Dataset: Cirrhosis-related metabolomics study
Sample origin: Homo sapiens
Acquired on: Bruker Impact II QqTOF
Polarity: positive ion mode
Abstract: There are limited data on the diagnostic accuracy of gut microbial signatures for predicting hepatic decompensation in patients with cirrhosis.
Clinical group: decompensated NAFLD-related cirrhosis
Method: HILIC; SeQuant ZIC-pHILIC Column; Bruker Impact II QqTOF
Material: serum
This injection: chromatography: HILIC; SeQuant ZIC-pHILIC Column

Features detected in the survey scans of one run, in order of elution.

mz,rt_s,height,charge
311.293,1965,6.9e2,-
325.307,1965,5.1e2,-
102.128,1966,6.6e2,-
419.313,1966,5.1e2,-
155.108,1966,4.6e2,-
344.228,1967,6.1e2,-
185.153,1967,4.6e2,-
211.170,1968,6.0e2,-
115.087,1969,6.6e2,-
664.457,1969,6.3e2,-
97.064,1969,4.3e2,-
128.081,1970,7.7e2,-
682.487,1970,6.7e2,-
313.274,1970,4.5e2,-
89.060,1971,7.9e2,-
251.990,1972,6.4e2,-
113.071,1973,3.8e2,-
73.064,1974,4.3e2,-
416.215,1976,1.2e3,-
152.082,1976,9.4e2,-
309.228,1976,4.6e2,-
426.214,1976,4.2e2,-
163.133,1977,5.5e2,-
91.054,1978,8.6e2,-
126.055,1978,6.9e2,-
128.071,1978,6.7e2,-
723.937,1978,6.4e2,-
339.345,1979,7.3e2,-
200.164,1980,4.5e2,-
347.193,1983,5.7e2,-
181.072,1983,5.6e2,-
166.096,1985,6.1e2,-
682.482,1985,4.9e2,-
312.202,1985,4.7e2,-
73.065,1986,8.3e2,-
297.276,1986,7.0e2,-
153.066,1986,6.8e2,-
296.115,1986,6.5e2,-
251.184,1987,6.4e2,-
282.278,1987,4.3e2,-
126.067,1988,5.6e2,-
382.082,1989,7.9e2,-
155.107,1989,5.2e2,-
309.226,1989,4.2e2,-
109.076,1991,8.6e2,-
368.066,1991,7.8e2,-
251.986,1991,6.1e2,-
163.133,1991,5.9e2,-
561.309,1991,5.5e2,-
269.246,1991,6.3e2,-
229.199,1991,5.6e2,-
102.127,1993,8.2e2,-
403.092,1993,7.7e2,-
240.054,1993,6.3e2,-
723.936,1993,6.1e2,-
227.176,1993,5.1e2,-
329.210,1993,9.9e2,-
159.065,1993,7.4e2,-
137.071,1993,6.9e2,-
340.035,1997,8.8e2,-
123.082,1997,5.1e2,-
117.091,1998,5.5e2,-
113.071,1999,6.9e2,-
211.169,1999,5.3e2,-
251.989,2000,7.5e2,-
432.282,2000,4.2e2,-
251.185,2000,7.7e2,-
297.242,2000,5.2e2,-
309.228,2003,6.1e2,-
339.344,2003,6.5e2,-
368.067,2006,7.5e2,-
119.087,2006,7.5e2,-
388.253,2006,5.6e2,-
419.312,2006,4.9e2,-
244.191,2006,4.1e2,-
153.091,2006,5.9e2,-
345.205,2008,6.9e2,-
561.313,2008,5.4e2,-
433.245,2010,8.0e2,-
89.060,2010,7.3e2,-
153.066,2010,5.7e2,-
144.982,2010,4.5e2,-
269.247,2011,7.6e2,-
682.484,2011,6.0e2,-
696.926,2013,6.2e2,-
311.294,2013,6.1e2,-
113.060,2014,7.5e2,-
121.967,2014,5.3e2,-
347.196,2015,7.9e2,-
314.144,2015,6.2e2,-
159.066,2015,7.5e2,-
134.082,2015,5.8e2,-
133.105,2015,4.9e2,-
107.071,2018,4.7e2,-
113.072,2020,5.6e2,-
101.059,2020,4.5e2,-
185.153,2020,6.1e2,-
378.089,2021,4.6e2,-
376.342,2022,8.9e2,-
136.062,2024,1.0e3,-
117.091,2024,5.8e2,-
124.040,2024,5.4e2,-
364.046,2024,7.4e2,-
239.149,2026,7.2e2,-
128.082,2028,9.3e2,-
181.073,2028,6.0e2,-
172.133,2028,4.3e2,-
132.066,2028,3.9e2,-
403.095,2030,7.6e2,-
240.054,2031,9.2e2,-
168.076,2031,5.6e2,-
296.115,2032,6.0e2,-
347.193,2032,4.8e2,-
251.184,2033,5.8e2,-
297.279,2034,6.0e2,-
528.269,2034,5.9e2,-
251.987,2036,5.4e2,-
181.072,2036,4.6e2,-
166.098,2037,8.0e2,-
345.203,2040,7.7e2,-
211.170,2040,5.6e2,-
309.227,2040,5.4e2,-
347.198,2041,6.0e2,-
561.314,2041,5.3e2,-
340.035,2042,6.5e2,-
426.212,2042,5.9e2,-
244.190,2042,4.6e2,-
119.087,2044,5.9e2,-
113.071,2044,6.5e2,-
376.343,2044,6.3e2,-
255.230,2044,6.1e2,-
403.092,2048,7.2e2,-
347.194,2048,6.1e2,-
419.314,2048,4.3e2,-
147.113,2050,8.6e2,-
133.105,2050,4.3e2,-
682.489,2050,5.2e2,-
382.083,2051,5.1e2,-
345.206,2052,7.8e2,-
297.278,2054,8.3e2,-
696.929,2054,6.1e2,-
432.281,2054,4.8e2,-
368.065,2056,7.5e2,-
109.101,2057,4.1e2,-
89.060,2058,7.3e2,-
339.344,2059,7.1e2,-
113.071,2059,5.2e2,-
155.107,2059,3.8e2,-
251.988,2061,7.3e2,-
101.060,2061,6.1e2,-
311.293,2062,6.9e2,-
163.133,2062,5.9e2,-
137.071,2062,5.1e2,-
314.146,2062,5.0e2,-
528.270,2062,4.6e2,-
226.073,2064,4.4e2,-
153.066,2065,7.7e2,-
391.285,2065,7.0e2,-
168.071,2065,6.7e2,-
561.313,2065,5.4e2,-
241.179,2065,4.5e2,-
297.241,2067,4.3e2,-
663.448,2068,1.0e3,-
344.226,2068,6.9e2,-
128.082,2069,9.3e2,-
664.457,2069,7.8e2,-
347.193,2069,6.2e2,-
143.081,2069,4.9e2,-
382.085,2069,5.2e2,-
73.064,2070,5.9e2,-
419.318,2070,5.3e2,-
629.380,2070,4.5e2,-
251.185,2072,8.6e2,-
399.255,2073,5.3e2,-
348.310,2074,4.9e2,-
314.147,2075,6.3e2,-
193.145,2077,5.1e2,-
137.071,2081,7.0e2,-
432.283,2081,4.6e2,-
199.169,2081,5.0e2,-
391.279,2081,4.3e2,-
226.074,2083,7.2e2,-
143.081,2083,4.2e2,-
211.170,2084,6.2e2,-
696.926,2084,4.8e2,-
528.275,2085,4.7e2,-
312.203,2085,4.4e2,-
664.462,2086,6.3e2,-
296.116,2087,8.2e2,-
126.067,2087,6.1e2,-
426.214,2088,5.1e2,-
124.040,2091,5.5e2,-
663.454,2092,1.4e3,-
123.081,2092,6.3e2,-
561.311,2092,4.9e2,-
185.153,2092,4.7e2,-
162.076,2092,3.9e2,-
330.214,2094,4.6e2,-
171.102,2095,6.0e2,-
